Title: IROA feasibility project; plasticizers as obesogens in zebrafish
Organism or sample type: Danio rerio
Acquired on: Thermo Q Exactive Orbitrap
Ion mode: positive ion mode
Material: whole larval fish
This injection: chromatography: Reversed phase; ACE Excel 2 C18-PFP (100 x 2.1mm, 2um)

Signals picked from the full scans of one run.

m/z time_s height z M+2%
297.130 523 6.4e4 1 -
139.052 523 2.7e5 - -
212.140 523 8.8e4 - -
130.509 523 4.7e4 - -
164.558 523 4.2e4 - -
89.507 523 2.0e5 - -
363.237 523 1.9e5 1 -
99.014 523 7.8e4 - -
83.037 523 6.0e4 - -
201.096 524 6.3e4 - -
221.609 524 5.2e4 2 -
181.099 524 1.0e5 2 -
311.146 524 6.9e4 - -
82.022 524 1.7e5 - -
73.532 524 6.4e4 - -
241.105 524 6.3e4 - -
285.130 524 9.6e4 1 -
83.517 524 7.1e4 - -
147.044 526 5.8e4 - -
341.157 526 7.2e4 1 -
291.120 526 4.6e4 - -
208.096 527 2.0e5 1 -
194.175 527 1.5e5 1 -
121.557 527 1.2e5 - -
90.504 527 8.3e4 - -
101.096 527 7.0e4 - -
83.517 527 6.7e4 - -
123.040 527 6.1e4 - -
130.086 527 5.7e4 - -
193.083 527 4.3e4 - -
89.060 527 3.2e5 1 -
130.562 527 2.3e5 - -
142.123 527 7.2e4 - -
155.070 527 7.0e4 - -
247.085 527 5.2e4 - -
145.122 527 4.2e4 - -
142.070 528 2.0e5 - -
201.089 528 7.4e4 - -
255.121 528 4.6e4 - -
102.059 528 6.2e4 - -
140.055 528 5.8e4 - -
277.104 528 5.5e4 1 -
82.022 529 1.7e5 - -
89.507 529 1.9e5 - -
217.133 529 7.4e4 - -
73.532 530 6.0e4 - -
341.193 530 4.8e4 - -
141.091 530 1.2e5 1 -
99.014 530 8.1e4 - -
324.200 530 7.2e4 1 -
345.130 530 6.3e4 1 -
313.162 531 1.5e5 1 -
183.101 531 4.3e4 - -
82.022 531 1.7e5 - -
197.115 531 6.2e4 - -
206.081 531 4.8e4 - -
90.507 532 6.7e4 - -
285.130 532 1.5e5 1 -
90.549 532 7.8e4 - -
82.022 532 1.7e5 - -
251.125 532 8.4e4 1 -
211.133 533 5.1e4 - -
336.201 533 4.3e4 - -
73.532 534 6.7e4 - -
245.137 534 1.3e5 1 -
90.503 534 8.5e4 - -
97.991 534 1.5e5 - -
345.151 534 7.9e4 1 -
83.517 534 7.3e4 - -
89.507 535 1.9e5 - -
102.062 535 7.3e4 - -
179.063 536 9.1e4 - -
83.517 536 7.3e4 - -
341.157 536 1.4e5 1 -
217.107 536 2.4e5 1 -
94.521 536 5.0e4 - -
287.088 536 4.8e4 - -
294.191 536 4.5e4 - -
90.548 536 8.7e4 - -
234.133 536 7.4e4 - -
266.160 536 6.2e4 - -
89.507 537 1.8e5 - -
363.237 537 5.7e4 - -
293.135 537 4.7e4 - -
253.177 537 1.1e5 1 -
83.037 537 5.3e4 - -
177.164 537 5.1e4 - -
195.174 537 5.0e4 - -
213.185 538 4.3e4 - -
343.172 538 4.9e4 - -
89.507 538 1.8e5 - -
331.208 538 1.2e5 1 -
102.060 538 8.6e4 - -
365.119 538 8.6e4 1 -
82.022 538 1.8e5 - -
309.226 538 1.4e5 1 -
73.532 538 6.4e4 - -
285.130 539 1.9e5 1 -
265.104 539 4.4e4 - -
83.517 540 7.1e4 - -
255.943 540 4.3e4 - -
129.127 540 1.2e5 1 -
168.016 540 9.8e4 - -
99.014 541 8.5e4 - -
363.237 541 6.4e4 1 -
327.177 541 4.5e4 - -
345.227 542 9.9e4 - -
221.609 542 8.3e4 2 -
73.532 542 7.7e4 - -
225.111 542 4.9e4 - -
97.534 542 5.1e4 - -
207.158 543 2.9e5 1 -
153.054 543 1.7e5 - -
229.141 543 1.7e5 - -
224.185 543 1.2e5 1 -
90.550 543 7.2e4 - -
83.517 543 7.3e4 - -
83.038 544 4.4e4 - -
380.265 544 5.1e4 1 -
82.022 544 1.8e5 - -
218.138 545 1.0e5 1 -
177.127 545 6.4e4 - -
201.112 545 7.5e4 - -
343.171 545 5.7e4 1 -
223.093 545 5.6e4 - -
89.507 546 1.9e5 - -
183.101 546 1.2e5 1 -
102.061 547 8.4e4 - -
73.532 547 7.3e4 - -
399.199 547 5.7e4 1 -
363.236 547 4.2e4 - -
277.104 549 8.9e4 - -
248.111 549 5.1e4 - -
255.121 549 4.9e4 - -
272.148 549 4.7e4 - -
90.506 549 6.6e4 - -
236.110 549 5.7e4 - -
329.156 549 3.5e5 1 -
244.128 549 1.2e5 - -
256.129 549 8.7e4 - -
113.059 550 7.2e4 - -
102.006 550 9.1e4 - -
90.503 550 8.6e4 - -
83.517 550 7.2e4 - -
73.532 550 6.3e4 - -
99.014 550 7.8e4 - -
202.122 550 6.2e4 - -
387.198 551 1.1e5 1 -
337.161 551 4.7e4 - -
291.120 551 4.3e4 - -
269.135 552 8.9e4 1 -
90.507 552 5.6e4 - -
177.127 552 1.8e5 1 -
102.061 552 9.5e4 - -
345.152 552 7.9e4 1 -
166.086 552 7.6e4 - -
265.082 552 4.8e4 - -
199.130 553 7.8e4 - -
177.148 553 5.9e4 - -
82.022 553 2.1e5 - -
89.507 554 1.8e5 - -
219.137 554 7.4e4 1 -
277.141 554 5.5e4 - -
227.128 554 5.2e4 1 -
209.117 554 4.6e4 - -
134.071 554 1.2e5 - -
143.106 554 9.5e4 - -
175.573 554 7.9e4 - -
153.091 554 6.8e4 - -
125.096 554 2.7e5 1 -
143.551 554 2.6e5 - -
268.085 554 7.4e4 - -
211.094 554 6.6e4 - -
293.076 554 5.4e4 - -
251.185 554 5.0e4 - -
70.514 555 4.6e4 - -
134.546 555 5.8e4 - -
83.517 555 6.6e4 - -
90.549 555 8.0e4 - -
83.536 555 7.4e4 - -
339.140 555 5.1e4 - -
90.507 556 6.4e4 - -
77.999 556 4.8e4 - -
82.019 556 4.7e4 - -
155.106 558 1.1e5 1 -
127.112 558 8.1e4 - -
147.062 558 4.6e4 - -
109.101 558 1.1e5 1 -
195.099 558 7.3e4 - -
343.172 558 4.5e4 - -
279.120 558 2.5e5 1 -
274.165 558 1.4e5 1 -
302.194 558 5.1e4 - -
173.117 558 5.1e4 - -
295.094 559 5.1e4 - -
89.507 559 1.8e5 - -
73.532 559 6.7e4 - -
267.120 559 9.5e4 - -
102.060 559 8.6e4 - -
90.549 559 8.4e4 - -
257.136 559 5.3e4 - -
327.141 559 4.3e4 - -
185.023 560 1.8e5 - -
205.060 561 5.4e4 - -
144.559 562 1.1e5 - -
90.505 562 8.1e4 - -
135.554 562 4.8e4 - -
236.185 562 3.6e5 1 -
73.065 562 2.2e5 1 -
156.067 562 1.1e5 2 -
222.170 562 1.1e5 - -
256.168 563 5.1e4 - -
201.112 563 8.7e4 - -
73.532 563 6.4e4 - -
82.022 563 1.8e5 - -
110.522 563 1.4e5 - -
73.532 565 7.2e4 - -
251.124 565 1.2e5 1 -
90.503 565 8.4e4 - -
251.162 565 1.5e5 1 -
211.169 565 7.1e4 - -
82.022 566 1.8e5 - -
89.507 567 1.8e5 - -
267.120 567 2.2e5 1 -
82.022 567 1.8e5 - -
102.006 567 9.9e4 - -
99.014 567 7.3e4 - -
283.093 567 4.8e4 - -
262.165 568 6.2e4 - -
127.075 568 5.7e4 - -
367.269 568 6.6e4 - -
109.022 569 1.1e5 - -
90.548 569 8.4e4 - -
384.295 569 8.3e4 1 -
183.101 569 5.0e4 - -
216.159 569 1.4e5 1 -
198.149 569 9.2e4 1 -
345.226 569 9.2e4 1 -
389.251 569 6.1e4 - -
184.115 570 7.9e4 - -
212.604 570 4.3e4 - -
239.125 570 1.2e5 - -
82.022 570 1.9e5 - -
83.037 570 5.8e4 - -
109.042 571 5.7e4 - -
327.217 571 5.9e4 1 -
90.550 572 6.4e4 - -
73.532 572 8.0e4 - -
90.507 572 7.1e4 - -
131.533 572 5.1e4 - -
70.514 572 4.2e4 - -
99.055 572 1.0e5 - -
83.037 573 4.7e4 - -
214.122 573 4.4e4 - -
89.507 573 1.9e5 - -
99.014 574 6.9e4 - -
157.122 574 4.4e4 - -
82.022 574 1.9e5 - -
91.524 574 1.2e5 - -
83.517 575 7.9e4 - -
227.128 576 5.5e4 1 -
130.159 576 5.0e4 - -
152.947 576 6.3e4 - -
240.193 576 6.8e4 - -
90.507 576 6.0e4 - -
82.022 577 1.8e5 - -
174.185 577 1.3e5 - -
305.123 577 1.9e5 1 -
73.532 577 7.6e4 - -
349.114 578 5.4e4 - -
179.106 578 4.3e4 - -
83.517 578 7.1e4 - -
90.506 578 6.4e4 - -
99.014 578 5.8e4 - -
130.522 579 5.8e4 - -
281.135 579 4.8e4 - -
90.550 579 7.1e4 - -
90.507 579 6.4e4 - -
345.227 579 5.0e4 1 -
161.096 580 1.1e5 1 -
102.063 581 7.2e4 - -
73.532 581 6.7e4 - -
155.106 581 1.3e5 - -
102.006 581 1.0e5 - -
111.537 581 1.0e5 - -
90.503 581 8.4e4 - -
109.101 582 8.2e4 - -
143.106 582 6.0e4 - -
281.100 582 4.6e4 - -
295.151 582 1.6e5 1 -
83.517 583 7.2e4 - -
214.122 583 6.0e4 - -
135.554 583 5.3e4 - -
325.124 583 4.7e4 - -
82.022 583 1.9e5 - -
297.166 583 5.9e4 1 -
125.096 583 5.8e4 - -
99.014 583 7.2e4 - -
90.550 583 4.9e4 - -
233.174 583 1.7e5 1 -
255.156 583 1.4e5 1 -
176.107 583 7.0e4 - -
325.160 584 1.3e5 1 -
147.062 584 1.3e5 - -
184.123 584 5.2e4 2 -
337.162 584 4.9e4 - -
253.141 584 4.6e4 - -
89.507 584 1.7e5 - -
337.126 584 4.8e4 1 -
155.090 584 4.4e4 - -
104.532 585 4.6e4 - -
90.507 585 5.2e4 - -
369.189 586 1.1e5 1 -
83.517 587 6.8e4 - -
135.080 587 6.4e4 - -
211.097 587 1.5e5 1 -
149.059 587 1.3e5 - -
89.507 588 1.7e5 - -
197.117 589 5.7e4 1 -
129.091 589 9.0e4 - -
102.061 590 9.5e4 - -
157.122 590 8.5e4 1 -
215.127 590 5.9e4 - -
295.152 590 8.9e4 1 -
186.019 590 6.9e4 - -
83.037 590 5.4e4 - -
90.507 591 6.6e4 - -
82.022 591 1.9e5 - -
89.507 591 1.8e5 - -
173.117 591 7.8e4 - -
83.517 592 7.7e4 - -
139.111 592 6.4e4 - -
203.127 592 2.1e5 1 -
185.116 592 1.9e5 1 -
162.067 592 1.4e5 2 -
150.559 592 4.2e4 - -
73.532 592 7.0e4 - -
99.014 593 7.3e4 - -
106.029 593 5.2e4 - -
89.507 593 1.7e5 - -
73.532 594 6.8e4 - -
193.973 594 5.1e4 - -
171.138 594 7.7e4 1 -
327.216 594 7.5e4 1 -
153.127 594 7.2e4 - -
381.188 595 8.2e4 1 -
369.189 595 6.2e4 1 -
83.517 595 7.3e4 - -
442.336 596 1.1e5 1 -
90.548 596 8.1e4 - -
209.115 596 4.6e4 - -
447.293 596 4.7e4 1 -
102.007 596 1.0e5 - -
90.503 596 8.3e4 - -
111.522 596 7.4e4 - -
73.532 597 8.0e4 - -
82.022 597 2.0e5 - -
325.125 597 4.8e4 - -
263.162 598 1.4e5 1 -
205.158 598 7.3e4 1 -
223.169 598 2.4e5 1 -
89.507 598 1.7e5 - -
90.507 598 6.3e4 - -
293.076 598 1.6e5 1 -
83.517 599 7.2e4 - -
349.140 599 5.9e4 - -
222.146 599 4.8e4 - -
88.076 599 1.9e5 - -
152.016 599 6.7e4 - -
151.112 600 1.5e5 - -
155.023 600 7.9e4 - -
200.164 600 6.8e4 - -
149.023 600 7.8e4 - -
140.538 600 7.6e4 - -
84.057 600 5.7e4 - -
379.117 600 4.8e4 - -
152.036 600 4.6e4 - -
313.175 600 4.2e4 - -
305.044 601 2.4e5 1 -
357.574 601 1.6e5 - -
91.054 601 1.3e5 - -
346.069 601 1.1e5 1 -
273.075 601 1.1e5 2 -
159.531 601 9.8e4 - -
77.038 601 9.4e4 - -
265.082 601 7.3e4 - -
441.671 601 6.7e4 - -
186.149 601 4.9e4 - -
103.054 601 4.2e4 - -
111.541 601 3.2e5 - -
607.223 601 3.0e5 1 6
172.057 601 2.4e5 2 -
131.031 601 2.4e5 - -
160.550 601 1.9e5 - -
601.208 601 1.7e5 1 -
132.512 601 1.3e5 - -
401.101 601 1.3e5 1 -
413.639 601 1.2e5 2 -
164.069 601 1.2e5 - -
882.338 601 1.1e5 - -
